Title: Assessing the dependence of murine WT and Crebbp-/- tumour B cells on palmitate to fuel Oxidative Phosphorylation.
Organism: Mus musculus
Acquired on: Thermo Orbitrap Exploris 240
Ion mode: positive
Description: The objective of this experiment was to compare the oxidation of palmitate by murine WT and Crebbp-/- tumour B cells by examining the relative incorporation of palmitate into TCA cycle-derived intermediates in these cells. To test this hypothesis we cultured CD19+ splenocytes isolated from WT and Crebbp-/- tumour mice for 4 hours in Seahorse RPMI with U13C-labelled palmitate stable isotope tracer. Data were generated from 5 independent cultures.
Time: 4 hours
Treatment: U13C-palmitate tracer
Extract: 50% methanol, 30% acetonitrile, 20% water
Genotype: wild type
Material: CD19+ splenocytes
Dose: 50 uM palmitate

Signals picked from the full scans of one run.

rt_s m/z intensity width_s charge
516 428.177 4.5e4 7 -
517 186.124 5.3e5 5 -
517 245.074 6.7e4 6 -
517 119.090 5.5e4 123 -
517 219.023 5.1e4 10 -
518 450.158 9.5e4 7 -
518 249.123 5.5e4 119 -
519 355.011 6.1e4 5 -
519 209.154 5.1e4 101 -
519 234.085 5.0e4 15 -
521 397.686 1.1e5 36 -
521 434.039 5.5e4 29 -
522 489.115 1.4e5 8 -
522 252.049 7.2e4 10 -
522 89.071 5.6e4 169 -
522 482.551 4.9e4 24 -
522 205.082 4.7e4 7 -
522 124.041 4.6e4 12 -
524 560.079 8.1e4 9 -
524 340.123 4.5e4 30 -
525 88.076 3.0e5 338 -
525 231.098 2.5e5 9 -
525 92.071 1.4e5 75 -
525 442.186 6.1e4 7 -
525 113.084 4.5e4 21 -
527 406.189 6.2e5 36 2
527 339.621 1.9e5 32 -
527 275.091 1.9e5 25 -
527 406.202 1.3e5 27 -
527 343.666 7.8e4 14 -
527 889.122 7.3e4 11 -
527 550.709 6.4e4 6 -
527 601.287 5.1e4 26 -
527 255.232 4.6e4 119 -
528 502.728 2.5e5 34 1
528 335.158 5.9e4 29 -
529 512.235 1.7e5 34 2
529 212.034 9.0e4 25 -
529 269.248 6.0e4 44 -
530 128.954 8.8e4 25 -
